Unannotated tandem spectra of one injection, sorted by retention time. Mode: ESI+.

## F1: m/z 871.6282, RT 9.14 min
mz[871.632]=999
mz[505.335]=337
mz[563.382]=330
mz[175.133]=321
mz[87.044]=278
mz[215.144]=254
mz[870.112]=234
mz[868.649]=228
mz[863.107]=221
mz[869.652]=221

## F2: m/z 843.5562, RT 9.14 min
mz[843.557]=999
mz[841.575]=376
mz[841.079]=355
mz[841.912]=140
mz[365.134]=92
mz[820.551]=88
mz[87.043]=79
mz[81.031]=75
mz[821.554]=70
mz[841.677]=65

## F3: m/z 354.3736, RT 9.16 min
mz[354.376]=999
mz[102.096]=28
mz[151.112]=21
mz[338.342]=20
mz[130.122]=18
mz[198.182]=18
mz[88.074]=16
mz[144.142]=16
mz[317.292]=16
mz[141.043]=15

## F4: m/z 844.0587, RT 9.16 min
mz[844.057]=999
mz[841.583]=456
mz[841.078]=323
mz[842.086]=176
mz[87.043]=171
mz[821.050]=85
mz[820.556]=83
mz[203.126]=75
mz[841.249]=52
mz[841.675]=51

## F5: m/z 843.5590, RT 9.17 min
mz[843.558]=999
mz[841.580]=360
mz[841.082]=291
mz[87.044]=188
mz[820.552]=67
mz[821.059]=63
mz[841.911]=52
mz[841.653]=49
mz[99.081]=47
mz[840.629]=40

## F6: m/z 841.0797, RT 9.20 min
mz[87.044]=999
mz[841.082]=965
mz[820.545]=423
mz[838.598]=354
mz[821.057]=332
mz[839.108]=259
mz[117.093]=138
mz[227.199]=127
mz[258.162]=116
mz[313.197]=110

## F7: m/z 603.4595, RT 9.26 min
mz[319.188]=999
mz[603.458]=808
mz[320.195]=247
mz[601.440]=207
mz[247.832]=104
mz[186.127]=97
mz[317.178]=89
mz[601.531]=84
mz[380.238]=64
mz[301.180]=62

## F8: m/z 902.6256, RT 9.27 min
mz[902.625]=999
mz[900.650]=232
mz[900.147]=186
mz[899.669]=79
mz[117.092]=50
mz[899.608]=41
mz[733.663]=32
mz[899.274]=32
mz[900.275]=32
mz[899.131]=31

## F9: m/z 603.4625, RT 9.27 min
mz[319.189]=999
mz[603.461]=648
mz[117.091]=211
mz[601.442]=123
mz[320.196]=102
mz[600.443]=95
mz[81.030]=70
mz[186.123]=67
mz[600.493]=67
mz[317.169]=59

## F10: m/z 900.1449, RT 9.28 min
mz[900.153]=999
mz[233.176]=277
mz[897.660]=273
mz[117.090]=217
mz[898.173]=206
mz[898.644]=198
mz[244.168]=181
mz[841.909]=171
mz[621.437]=154
mz[101.096]=140

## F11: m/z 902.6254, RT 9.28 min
mz[902.626]=999
mz[900.151]=229
mz[900.651]=186
mz[899.650]=55
mz[175.135]=53
mz[899.126]=29
mz[117.090]=29
mz[898.669]=28
mz[389.246]=19
mz[505.338]=19

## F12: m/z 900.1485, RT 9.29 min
mz[900.147]=999
mz[117.092]=203
mz[896.652]=187
mz[897.665]=177
mz[157.102]=171
mz[891.634]=160
mz[895.702]=152
mz[841.919]=138
mz[87.045]=134
mz[621.419]=130

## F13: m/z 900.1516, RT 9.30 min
mz[900.150]=999
mz[897.660]=440
mz[117.091]=386
mz[175.130]=327
mz[233.177]=271
mz[563.378]=258
mz[505.332]=250
mz[896.719]=228
mz[291.216]=226
mz[447.296]=205

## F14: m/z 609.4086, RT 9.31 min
mz[609.414]=999
mz[607.525]=217
mz[117.092]=144
mz[438.298]=85
mz[505.338]=83
mz[606.434]=82
mz[247.829]=67
mz[447.296]=66
mz[390.253]=60
mz[244.163]=59

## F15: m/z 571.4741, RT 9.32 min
mz[411.364]=999
mz[412.367]=272
mz[413.364]=76
mz[261.151]=36
mz[147.121]=35
mz[569.434]=32
mz[211.146]=27
mz[81.070]=25
mz[163.108]=24
mz[329.336]=23

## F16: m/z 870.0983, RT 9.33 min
mz[870.100]=999
mz[87.044]=451
mz[867.618]=386
mz[849.575]=301
mz[692.654]=264
mz[850.073]=264
mz[117.090]=220
mz[711.666]=177
mz[850.579]=177
mz[710.663]=171

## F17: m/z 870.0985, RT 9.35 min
mz[870.101]=999
mz[87.043]=583
mz[849.568]=380
mz[117.090]=228
mz[850.580]=192
mz[710.669]=186
mz[850.083]=176
mz[175.133]=175
mz[867.582]=151
mz[868.120]=151

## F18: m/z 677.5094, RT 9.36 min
mz[677.511]=999
mz[365.136]=652
mz[337.104]=338
mz[366.138]=146
mz[435.280]=100
mz[675.520]=98
mz[675.452]=90
mz[391.246]=70
mz[674.543]=62
mz[338.110]=51

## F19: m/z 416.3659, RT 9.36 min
mz[416.366]=999
mz[151.075]=737
mz[150.069]=192
mz[191.106]=159
mz[152.080]=95
mz[177.087]=40
mz[205.126]=34
mz[123.081]=30
mz[219.137]=28
mz[192.106]=27

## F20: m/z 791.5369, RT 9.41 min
mz[791.535]=999
mz[789.553]=404
mz[789.066]=326
mz[157.123]=306
mz[87.043]=254
mz[747.491]=202
mz[235.159]=198
mz[311.297]=198
mz[787.604]=170
mz[787.500]=158

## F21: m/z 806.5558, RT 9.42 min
mz[806.559]=999
mz[804.581]=218
mz[804.077]=200
mz[802.595]=171
mz[803.605]=110
mz[175.137]=91
mz[803.561]=78
mz[115.077]=74
mz[157.113]=73
mz[200.118]=63

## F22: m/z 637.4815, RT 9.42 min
mz[411.362]=999
mz[635.518]=325
mz[412.368]=296
mz[412.336]=118
mz[635.449]=93
mz[634.480]=85
mz[87.046]=81
mz[634.511]=73
mz[119.086]=68
mz[355.258]=68

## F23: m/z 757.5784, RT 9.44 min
mz[757.580]=999
mz[754.624]=178
mz[755.593]=117
mz[753.624]=116
mz[755.554]=103
mz[175.133]=95
mz[737.495]=78
mz[81.031]=64
mz[755.029]=55
mz[233.176]=51

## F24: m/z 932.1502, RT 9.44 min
mz[932.151]=999
mz[930.640]=258
mz[929.663]=190
mz[929.182]=169
mz[928.652]=102
mz[930.186]=86
mz[929.123]=79
mz[117.093]=77
mz[930.141]=66
mz[929.738]=64

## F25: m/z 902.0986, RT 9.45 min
mz[902.100]=999
mz[899.121]=313
mz[899.624]=312
mz[900.128]=206
mz[879.102]=144
mz[878.593]=118
mz[87.044]=107
mz[175.131]=70
mz[841.921]=62
mz[899.554]=53

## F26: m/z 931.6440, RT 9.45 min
mz[931.646]=999
mz[929.665]=194
mz[929.176]=142
mz[117.092]=73
mz[928.660]=55
mz[928.155]=42
mz[589.446]=41
mz[99.079]=40
mz[193.159]=39
mz[929.263]=36

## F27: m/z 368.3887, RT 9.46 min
mz[368.388]=999
mz[366.141]=126
mz[172.165]=6
mz[325.386]=6
mz[351.706]=6
mz[130.092]=6
mz[329.772]=6
mz[365.130]=6

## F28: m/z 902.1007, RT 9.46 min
mz[902.100]=999
mz[899.620]=342
mz[899.120]=246
mz[900.136]=229
mz[87.044]=185
mz[878.593]=87
mz[879.101]=55
mz[880.107]=32
mz[879.584]=27
mz[287.186]=25

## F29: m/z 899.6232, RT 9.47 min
mz[899.625]=999
mz[87.043]=529
mz[879.092]=255
mz[879.597]=217
mz[878.597]=201
mz[896.649]=164
mz[897.659]=158
mz[842.590]=89
mz[895.709]=84
mz[896.306]=84

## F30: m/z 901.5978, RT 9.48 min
mz[901.602]=999
mz[899.624]=469
mz[899.121]=306
mz[87.044]=104
mz[878.598]=81
mz[879.097]=54
mz[117.090]=47
mz[897.660]=41
mz[879.592]=38
mz[899.526]=24

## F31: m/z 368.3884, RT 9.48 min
mz[368.388]=999
mz[366.142]=264
mz[366.086]=22
mz[335.294]=17
mz[98.033]=17
mz[170.151]=16
mz[144.994]=16
mz[215.175]=16
mz[186.190]=15
mz[334.054]=14

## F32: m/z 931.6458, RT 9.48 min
mz[931.645]=999
mz[929.674]=232
mz[929.170]=166
mz[117.090]=46
mz[928.661]=37
mz[175.133]=31
mz[679.453]=26
mz[206.141]=23
mz[927.705]=23
mz[928.185]=23

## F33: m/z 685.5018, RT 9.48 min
mz[401.230]=999
mz[685.505]=718
mz[402.234]=320
mz[682.643]=180
mz[280.264]=135
mz[683.488]=126
mz[683.638]=123
mz[683.550]=76
mz[87.045]=71
mz[385.241]=68

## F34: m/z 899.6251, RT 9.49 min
mz[899.623]=999
mz[87.044]=512
mz[879.099]=304
mz[878.596]=295
mz[896.640]=199
mz[897.652]=164
mz[879.601]=144
mz[261.167]=114
mz[841.570]=87
mz[895.703]=87

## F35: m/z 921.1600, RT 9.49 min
mz[789.992]=999
mz[677.977]=751
mz[117.090]=740
mz[175.134]=639
mz[917.120]=507
mz[233.173]=484
mz[273.186]=462
mz[244.167]=360
mz[215.145]=282
mz[565.966]=274

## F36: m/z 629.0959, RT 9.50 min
mz[629.097]=999
mz[626.510]=127
mz[625.492]=100
mz[627.474]=88
mz[247.828]=85
mz[317.173]=82
mz[117.091]=80
mz[81.032]=75
mz[215.151]=72
mz[108.089]=61

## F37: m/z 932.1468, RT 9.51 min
mz[932.150]=999
mz[929.169]=175
mz[929.667]=162
mz[930.174]=97
mz[117.090]=58
mz[447.293]=36
mz[795.542]=30
mz[175.134]=29
mz[505.346]=29
mz[880.610]=26

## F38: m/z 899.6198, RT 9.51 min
mz[899.628]=999
mz[87.045]=651
mz[878.600]=424
mz[879.611]=342
mz[879.092]=300
mz[897.647]=218
mz[841.936]=202
mz[203.134]=193
mz[841.582]=192
mz[842.242]=128

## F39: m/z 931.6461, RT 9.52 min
mz[931.644]=999
mz[929.669]=183
mz[929.169]=162
mz[117.092]=43
mz[563.382]=35
mz[447.298]=25
mz[928.660]=23
mz[927.692]=22
mz[175.134]=21
mz[928.156]=20

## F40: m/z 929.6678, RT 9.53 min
mz[929.675]=999
mz[117.091]=282
mz[505.337]=278
mz[563.378]=262
mz[175.132]=200
mz[927.693]=195
mz[796.562]=175
mz[737.500]=171
mz[926.681]=162
mz[679.459]=148

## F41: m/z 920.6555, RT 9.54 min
mz[117.090]=999
mz[175.133]=726
mz[273.189]=619
mz[244.164]=571
mz[302.209]=476
mz[789.989]=461
mz[233.176]=395
mz[917.118]=380
mz[115.075]=366
mz[186.124]=283

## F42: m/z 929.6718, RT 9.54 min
mz[929.666]=999
mz[737.500]=172
mz[928.164]=169
mz[175.134]=167
mz[795.543]=146
mz[117.093]=132
mz[679.463]=130
mz[563.385]=129
mz[447.295]=125
mz[389.251]=121

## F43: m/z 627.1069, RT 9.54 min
mz[317.174]=999
mz[625.503]=713
mz[318.175]=206
mz[467.306]=138
mz[244.166]=133
mz[625.403]=114
mz[233.177]=103
mz[621.424]=103
mz[247.830]=102
mz[87.045]=92

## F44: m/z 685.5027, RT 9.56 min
mz[401.229]=999
mz[685.499]=994
mz[625.385]=215
mz[402.230]=202
mz[513.255]=172
mz[569.320]=105
mz[626.378]=102
mz[683.478]=91
mz[457.187]=80
mz[647.365]=61

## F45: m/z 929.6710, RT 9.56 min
mz[929.672]=999
mz[117.090]=267
mz[927.646]=190
mz[737.502]=173
mz[563.376]=154
mz[447.289]=149
mz[621.421]=142
mz[505.332]=139
mz[928.167]=136
mz[927.189]=125

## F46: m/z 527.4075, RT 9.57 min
mz[527.409]=999
mz[250.254]=127
mz[215.102]=117
mz[514.891]=88
mz[506.492]=82
mz[510.427]=77
mz[190.902]=70
mz[264.271]=66
mz[227.206]=65
mz[361.035]=63

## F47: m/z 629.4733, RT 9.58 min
mz[317.172]=999
mz[629.477]=819
mz[627.460]=205
mz[626.502]=203
mz[318.175]=171
mz[175.131]=117
mz[319.184]=97
mz[467.313]=81
mz[186.124]=75
mz[343.222]=73

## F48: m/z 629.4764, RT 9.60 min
mz[629.474]=999
mz[317.173]=834
mz[626.500]=313
mz[627.492]=272
mz[318.177]=183
mz[186.129]=135
mz[215.147]=106
mz[244.172]=93
mz[345.207]=93
mz[81.067]=84

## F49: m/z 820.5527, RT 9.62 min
mz[820.554]=999
mz[818.074]=408
mz[818.583]=365
mz[817.600]=197
mz[157.121]=176
mz[175.133]=145
mz[816.629]=116
mz[99.078]=95
mz[101.070]=88
mz[81.032]=84

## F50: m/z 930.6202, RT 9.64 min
mz[930.622]=999
mz[928.641]=265
mz[928.143]=245
mz[87.045]=109
mz[907.623]=60
mz[908.126]=58
mz[927.655]=32
mz[926.674]=30
mz[926.168]=29
mz[203.127]=29

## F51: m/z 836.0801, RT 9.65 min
mz[836.082]=999
mz[833.595]=280
mz[833.106]=238
mz[409.267]=196
mz[117.092]=194
mz[99.081]=175
mz[267.176]=163
mz[496.330]=160
mz[101.096]=158
mz[612.414]=111

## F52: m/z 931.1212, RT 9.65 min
mz[931.123]=999
mz[928.645]=345
mz[928.143]=318
mz[929.147]=183
mz[907.621]=92
mz[87.044]=81
mz[908.114]=79
mz[908.628]=49
mz[792.587]=25
mz[203.131]=22

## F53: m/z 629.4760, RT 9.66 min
mz[629.477]=999
mz[317.172]=727
mz[626.509]=118
mz[318.173]=106
mz[175.135]=68
mz[627.503]=68
mz[345.205]=63
mz[319.185]=52
mz[233.176]=45
mz[447.291]=32

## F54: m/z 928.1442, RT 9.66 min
mz[928.141]=999
mz[87.044]=405
mz[907.620]=325
mz[925.667]=177
mz[908.118]=159
mz[926.171]=123
mz[908.617]=119
mz[117.092]=105
mz[145.085]=63
mz[203.132]=63

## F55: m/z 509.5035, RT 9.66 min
mz[509.507]=999
mz[254.248]=871
mz[282.280]=799
mz[142.940]=394
mz[271.278]=238
mz[281.297]=182
mz[283.287]=177
mz[253.259]=164
mz[226.219]=94
mz[255.255]=61

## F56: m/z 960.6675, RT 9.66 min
mz[960.669]=999
mz[958.688]=264
mz[958.180]=161
mz[792.585]=129
mz[958.340]=71
mz[793.600]=66
mz[957.672]=59
mz[175.135]=52
mz[117.091]=45
mz[795.506]=40

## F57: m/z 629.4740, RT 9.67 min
mz[629.476]=999
mz[317.172]=516
mz[626.503]=82
mz[627.483]=68
mz[318.179]=59
mz[345.204]=49
mz[319.186]=45
mz[87.047]=38
mz[267.176]=34
mz[371.255]=34

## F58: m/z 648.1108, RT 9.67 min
mz[648.110]=999
mz[337.106]=930
mz[645.510]=291
mz[361.235]=283
mz[646.449]=162
mz[244.170]=147
mz[338.107]=124
mz[186.123]=108
mz[273.181]=101
mz[267.178]=97

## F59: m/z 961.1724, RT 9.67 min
mz[961.169]=999
mz[959.659]=275
mz[958.693]=156
mz[959.198]=116
mz[958.180]=107
mz[117.090]=54
mz[792.591]=43
mz[957.685]=42
mz[957.648]=36
mz[737.507]=34

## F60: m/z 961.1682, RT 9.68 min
mz[961.165]=999
mz[958.693]=305
mz[959.659]=272
mz[958.192]=200
mz[959.193]=191
mz[957.685]=80
mz[621.417]=44
mz[959.097]=36
mz[117.090]=35
mz[175.134]=29

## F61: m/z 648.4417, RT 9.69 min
mz[648.442]=999
mz[337.104]=738
mz[645.541]=129
mz[645.500]=114
mz[361.235]=105
mz[338.111]=98
mz[646.429]=93
mz[267.174]=49
mz[646.726]=47
mz[175.133]=46

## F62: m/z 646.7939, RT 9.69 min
mz[337.104]=999
mz[117.092]=499
mz[186.122]=215
mz[643.492]=211
mz[244.165]=209
mz[267.177]=205
mz[175.129]=202
mz[646.796]=147
mz[362.242]=137
mz[623.746]=136

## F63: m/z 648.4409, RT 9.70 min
mz[648.442]=999
mz[337.105]=726
mz[338.108]=146
mz[608.424]=86
mz[646.426]=85
mz[646.931]=82
mz[267.177]=81
mz[117.091]=78
mz[646.784]=68
mz[247.830]=63

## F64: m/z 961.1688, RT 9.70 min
mz[961.169]=999
mz[959.660]=213
mz[958.692]=110
mz[958.178]=91
mz[959.190]=76
mz[117.091]=56
mz[175.135]=45
mz[957.682]=42
mz[447.293]=37
mz[737.509]=32

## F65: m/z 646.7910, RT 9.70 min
mz[337.103]=999
mz[117.090]=477
mz[267.178]=390
mz[101.071]=256
mz[233.175]=256
mz[273.188]=247
mz[186.126]=237
mz[646.789]=211
mz[409.271]=189
mz[247.821]=187

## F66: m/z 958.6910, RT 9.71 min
mz[958.690]=999
mz[117.090]=370
mz[175.137]=299
mz[956.199]=233
mz[955.706]=223
mz[911.620]=194
mz[956.734]=173
mz[447.296]=164
mz[186.121]=162
mz[873.086]=149

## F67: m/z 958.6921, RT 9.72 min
mz[958.690]=999
mz[955.688]=194
mz[175.130]=160
mz[117.091]=143
mz[957.155]=121
mz[911.617]=109
mz[563.381]=99
mz[679.475]=99
mz[505.336]=98
mz[956.712]=97

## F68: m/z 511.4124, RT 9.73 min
mz[511.413]=999
mz[142.938]=210
mz[227.143]=108
mz[282.283]=63
mz[509.495]=62
mz[254.248]=46
mz[508.583]=40
mz[160.950]=34
mz[281.299]=30
mz[310.316]=25

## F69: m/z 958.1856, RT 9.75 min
mz[958.189]=999
mz[737.497]=259
mz[679.461]=232
mz[117.091]=229
mz[233.176]=203
mz[911.638]=138
mz[955.713]=121
mz[621.428]=118
mz[175.137]=116
mz[796.559]=113

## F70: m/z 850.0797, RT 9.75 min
mz[850.082]=999
mz[847.604]=491
mz[847.089]=387
mz[848.104]=297
mz[847.664]=177
mz[678.515]=122
mz[846.245]=117
mz[848.560]=94
mz[808.001]=91
mz[846.580]=86

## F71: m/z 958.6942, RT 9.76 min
mz[958.681]=999
mz[957.174]=470
mz[737.489]=216
mz[621.408]=208
mz[679.462]=205
mz[955.701]=205
mz[447.296]=199
mz[175.133]=185
mz[117.092]=165
mz[563.372]=159

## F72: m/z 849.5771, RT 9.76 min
mz[849.575]=999
mz[847.604]=378
mz[847.097]=223
mz[845.592]=195
mz[157.121]=159
mz[678.509]=121
mz[87.044]=105
mz[827.074]=102
mz[563.396]=100
mz[846.635]=89

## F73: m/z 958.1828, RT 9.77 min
mz[958.187]=999
mz[955.707]=198
mz[87.044]=184
mz[936.635]=153
mz[737.505]=145
mz[679.458]=128
mz[956.212]=111
mz[954.668]=109
mz[912.630]=105
mz[937.127]=105

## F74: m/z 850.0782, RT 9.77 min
mz[850.076]=999
mz[847.597]=261
mz[847.094]=194
mz[678.516]=172
mz[848.097]=136
mz[827.068]=118
mz[846.665]=89
mz[846.596]=84
mz[847.259]=81
mz[827.582]=78

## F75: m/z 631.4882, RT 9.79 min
mz[319.189]=999
mz[631.490]=729
mz[320.192]=247
mz[117.089]=156
mz[629.550]=133
mz[629.471]=126
mz[628.419]=118
mz[629.087]=112
mz[87.043]=91
mz[319.141]=87

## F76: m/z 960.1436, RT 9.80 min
mz[960.146]=999
mz[957.664]=338
mz[958.180]=321
mz[957.162]=254
mz[87.045]=110
mz[936.641]=70
mz[937.136]=64
mz[795.544]=38
mz[937.637]=36
mz[853.583]=33

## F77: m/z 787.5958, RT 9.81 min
mz[783.873]=999
mz[787.591]=679
mz[784.207]=623
mz[187.036]=573
mz[785.512]=539
mz[783.542]=476
mz[784.538]=366
mz[786.036]=350
mz[785.590]=290
mz[785.570]=279

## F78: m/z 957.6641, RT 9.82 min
mz[957.668]=999
mz[87.044]=492
mz[936.645]=316
mz[937.646]=288
mz[937.148]=239
mz[954.683]=230
mz[955.688]=196
mz[117.093]=191
mz[955.187]=171
mz[679.459]=118

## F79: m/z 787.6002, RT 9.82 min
mz[783.876]=999
mz[784.206]=967
mz[787.602]=766
mz[784.540]=707
mz[783.547]=697
mz[187.035]=493
mz[785.542]=429
mz[786.020]=408
mz[784.878]=200
mz[623.551]=150

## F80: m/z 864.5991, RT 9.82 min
mz[864.602]=999
mz[860.589]=294
mz[860.917]=291
mz[862.625]=258
mz[101.069]=191
mz[861.601]=167
mz[862.732]=163
mz[862.127]=158
mz[255.233]=147
mz[861.711]=119

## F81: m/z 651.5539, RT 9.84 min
mz[648.442]=999
mz[648.107]=755
mz[337.105]=752
mz[651.552]=429
mz[648.776]=402
mz[649.108]=298
mz[338.107]=146
mz[649.447]=71
mz[647.752]=63
mz[648.567]=39

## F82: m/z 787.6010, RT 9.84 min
mz[783.879]=999
mz[787.602]=878
mz[187.037]=659
mz[784.210]=598
mz[785.547]=559
mz[783.541]=541
mz[785.613]=442
mz[784.549]=430
mz[786.010]=267
mz[786.044]=231

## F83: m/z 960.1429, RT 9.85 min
mz[960.145]=999
mz[957.665]=318
mz[957.167]=300
mz[958.168]=233
mz[936.634]=74
mz[937.141]=74
mz[87.044]=70
mz[117.089]=27
mz[957.565]=25
mz[957.319]=24

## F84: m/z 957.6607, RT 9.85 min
mz[957.664]=999
mz[87.045]=786
mz[937.135]=422
mz[937.642]=350
mz[936.632]=245
mz[955.187]=194
mz[955.700]=182
mz[954.721]=169
mz[203.128]=144
mz[679.454]=138

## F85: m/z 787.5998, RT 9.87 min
mz[787.600]=999
mz[783.876]=934
mz[187.036]=837
mz[785.606]=660
mz[784.208]=551
mz[784.540]=504
mz[783.541]=444
mz[786.026]=413
mz[784.873]=275
mz[783.471]=92

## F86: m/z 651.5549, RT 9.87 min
mz[337.105]=999
mz[648.441]=723
mz[651.558]=631
mz[648.107]=534
mz[648.777]=412
mz[649.115]=193
mz[338.110]=156
mz[648.627]=140
mz[649.442]=87
mz[647.765]=82

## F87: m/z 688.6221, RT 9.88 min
mz[688.622]=999
mz[403.245]=462
mz[685.435]=338
mz[685.499]=251
mz[404.247]=217
mz[686.439]=175
mz[686.516]=114
mz[505.349]=102
mz[401.240]=98
mz[101.070]=90

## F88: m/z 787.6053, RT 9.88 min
mz[784.206]=999
mz[783.876]=952
mz[787.598]=903
mz[785.611]=712
mz[783.542]=639
mz[784.547]=577
mz[785.535]=538
mz[187.036]=522
mz[786.028]=354
mz[784.879]=174

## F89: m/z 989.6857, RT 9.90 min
mz[989.683]=999
mz[987.211]=134
mz[987.693]=80
mz[117.093]=63
mz[505.331]=49
mz[987.742]=49
mz[986.654]=48
mz[986.184]=39
mz[175.136]=36
mz[959.646]=36

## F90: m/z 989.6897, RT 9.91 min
mz[989.692]=999
mz[987.718]=211
mz[987.207]=192
mz[986.701]=86
mz[985.736]=39
mz[365.144]=38
mz[985.688]=36
mz[273.078]=34
mz[244.169]=33
mz[117.095]=28

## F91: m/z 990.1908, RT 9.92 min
mz[990.189]=999
mz[988.668]=405
mz[987.714]=181
mz[987.204]=161
mz[986.698]=116
mz[988.209]=76
mz[987.123]=33
mz[87.043]=28
mz[986.217]=28
mz[621.426]=27

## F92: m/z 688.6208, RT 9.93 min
mz[688.629]=999
mz[403.246]=534
mz[686.443]=411
mz[685.439]=390
mz[685.531]=193
mz[686.795]=179
mz[686.494]=147
mz[186.125]=117
mz[404.253]=110
mz[686.530]=103

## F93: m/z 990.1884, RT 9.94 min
mz[990.189]=999
mz[988.672]=267
mz[987.709]=159
mz[987.211]=142
mz[986.675]=110
mz[986.201]=72
mz[988.209]=60
mz[988.158]=48
mz[117.090]=36
mz[679.464]=34

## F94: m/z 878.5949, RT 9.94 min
mz[878.596]=999
mz[876.611]=269
mz[157.123]=230
mz[876.132]=216
mz[875.646]=171
mz[599.443]=143
mz[874.662]=143
mz[856.108]=101
mz[874.091]=92
mz[875.583]=73

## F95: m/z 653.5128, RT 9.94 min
mz[337.104]=999
mz[653.510]=227
mz[338.109]=145
mz[369.240]=103
mz[651.551]=68
mz[651.430]=46
mz[233.183]=32
mz[370.247]=31
mz[87.045]=30
mz[117.091]=28

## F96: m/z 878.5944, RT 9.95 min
mz[878.597]=999
mz[876.120]=362
mz[876.611]=345
mz[875.671]=125
mz[876.703]=106
mz[855.589]=92
mz[856.099]=88
mz[874.084]=72
mz[874.599]=58
mz[555.371]=51

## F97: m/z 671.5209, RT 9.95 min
mz[668.125]=999
mz[667.790]=914
mz[668.464]=497
mz[387.250]=413
mz[671.520]=307
mz[668.802]=198
mz[669.936]=157
mz[669.432]=134
mz[667.460]=110
mz[669.500]=102

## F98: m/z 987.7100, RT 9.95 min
mz[987.703]=999
mz[986.180]=827
mz[117.089]=362
mz[87.044]=312
mz[175.131]=296
mz[679.464]=285
mz[984.716]=275
mz[853.582]=272
mz[966.153]=246
mz[983.710]=219

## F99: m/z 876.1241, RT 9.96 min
mz[872.584]=999
mz[873.579]=792
mz[873.079]=724
mz[874.115]=592
mz[873.646]=371
mz[876.114]=369
mz[874.599]=310
mz[855.604]=246
mz[157.120]=196
mz[856.607]=180

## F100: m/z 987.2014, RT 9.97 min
mz[987.205]=999
mz[966.162]=226
mz[965.668]=161
mz[983.738]=159
mz[87.043]=145
mz[795.543]=139
mz[984.696]=137
mz[203.125]=136
mz[983.696]=125
mz[984.201]=106

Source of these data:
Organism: Homo sapiens
MS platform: maXis
Study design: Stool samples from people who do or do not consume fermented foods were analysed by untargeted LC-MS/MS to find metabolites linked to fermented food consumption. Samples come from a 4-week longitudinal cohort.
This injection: material: feces
Data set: Danone fermentation study
Tags: fecal, fermentation, fermented foods
MassIVE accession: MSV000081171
